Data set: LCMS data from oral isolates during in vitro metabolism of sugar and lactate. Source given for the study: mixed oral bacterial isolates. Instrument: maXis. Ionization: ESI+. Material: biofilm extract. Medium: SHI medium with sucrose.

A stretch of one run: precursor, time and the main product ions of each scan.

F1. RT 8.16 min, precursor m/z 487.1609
#Mass,norm. int.
131.003,7.0
135.012,6.2
189.028,5.1
198.054,5.1
204.879,7.3
216.105,8.4
219.043,7.0
257.081,12.1
258.240,5.4
300.888,5.4
321.166,5.7
341.205,8.9
363.126,6.0
384.196,9.7
395.254,6.5
409.175,18.4
470.333,5.9
487.164,100.0

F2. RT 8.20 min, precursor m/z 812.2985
#Mass,norm. int.
184.076,12.4
360.249,10.0
423.182,11.8
456.256,10.2
499.975,10.0
557.169,10.4
604.066,11.3
614.165,15.3
614.198,12.4
615.187,18.8
616.173,100.0
617.179,48.5
618.174,10.2
619.163,10.6
672.097,15.1
674.613,11.3
692.158,10.0
757.085,9.8

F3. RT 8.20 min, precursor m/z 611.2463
#Mass,norm. int.
417.147,4.6
452.722,3.7
482.905,3.3
496.155,11.5
496.207,3.4
497.150,4.3
498.154,9.5
542.144,3.5
554.640,3.6
555.168,91.0
556.168,21.8
557.162,100.0
557.267,5.4
558.167,5.1
559.169,4.3
583.245,5.3
599.161,4.0
611.243,6.7

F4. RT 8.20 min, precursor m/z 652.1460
#Mass,norm. int.
209.109,5.8
287.281,6.8
355.117,6.3
417.155,9.0
496.147,7.8
555.160,28.2
556.164,8.6
557.162,39.4
559.465,6.1
579.899,5.6
614.180,100.0
615.187,16.8
615.286,7.8
616.174,76.2
617.170,6.4
619.588,7.0
649.138,7.0
650.134,7.9

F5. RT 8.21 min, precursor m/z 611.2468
#Mass,norm. int.
298.081,3.3
450.208,5.4
485.319,3.6
496.154,17.6
497.171,9.9
497.494,3.9
498.149,13.3
498.332,3.3
541.155,4.7
543.139,3.8
555.168,100.0
555.263,4.0
556.169,32.4
557.163,85.0
558.169,8.3
570.173,5.4
596.231,3.5
611.251,4.5

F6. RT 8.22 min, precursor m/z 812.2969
#Mass,norm. int.
369.044,10.1
430.220,8.4
526.822,9.0
552.075,8.6
556.165,10.7
557.157,9.2
614.179,13.4
615.168,11.1
616.174,100.0
617.180,40.8
617.244,9.3
618.179,8.7
618.278,11.3
619.187,8.1
624.084,10.5
644.021,8.6
657.198,8.9
768.052,8.1

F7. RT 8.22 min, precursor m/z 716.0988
#Mass,norm. int.
557.163,20.5
558.163,15.9
564.668,14.5
603.170,13.1
613.966,12.9
614.170,29.0
615.161,17.3
616.174,100.0
616.391,15.9
617.184,52.3
618.181,20.3
646.135,16.6
657.178,15.2
661.138,13.6
675.157,14.7
688.108,19.4
689.103,17.3
700.096,18.2

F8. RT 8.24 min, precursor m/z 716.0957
#Mass,norm. int.
311.076,13.3
319.821,14.3
404.448,13.3
524.152,13.5
525.164,14.0
558.582,13.3
562.922,14.5
614.172,15.4
614.276,12.6
615.182,17.3
616.176,100.0
617.184,71.0
618.179,14.7
631.106,19.2
632.080,13.3
647.141,14.0
673.147,19.2
675.140,13.1

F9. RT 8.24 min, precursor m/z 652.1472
#Mass,norm. int.
484.150,8.9
527.171,8.8
537.945,6.9
542.159,6.7
555.167,55.8
556.168,23.7
557.164,38.2
558.422,7.4
594.528,7.6
603.158,7.8
614.176,100.0
615.176,42.3
615.219,8.9
616.176,92.1
617.179,11.3
617.725,7.9
618.177,7.1
652.149,8.1

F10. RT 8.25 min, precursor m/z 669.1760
#Mass,norm. int.
129.157,11.7
184.033,8.7
252.140,8.4
289.032,9.5
521.139,10.9
522.892,10.1
557.164,29.1
558.169,11.1
614.180,16.9
615.188,8.7
616.179,100.0
616.342,7.9
617.177,28.2
618.178,9.0
623.032,9.8
654.638,10.9
656.157,9.2
666.197,8.9

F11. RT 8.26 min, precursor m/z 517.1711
#Mass,norm. int.
195.036,12.2
196.039,9.9
214.062,10.1
216.871,9.7
227.044,8.9
252.105,11.2
346.990,10.5
377.149,10.7
389.219,7.5
423.182,8.3
437.939,10.5
485.152,11.0
488.244,8.7
504.153,8.3
509.999,10.8
512.039,7.9
515.256,10.1
517.172,100.0

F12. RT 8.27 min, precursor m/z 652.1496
#Mass,norm. int.
383.690,10.1
417.139,8.4
465.268,7.6
542.136,7.4
553.954,10.8
554.970,8.4
555.171,34.4
556.170,24.4
557.164,41.6
614.180,78.0
614.257,9.5
615.189,23.5
615.311,11.1
616.176,100.0
617.178,9.7
649.143,10.4
649.321,8.3
650.142,13.6
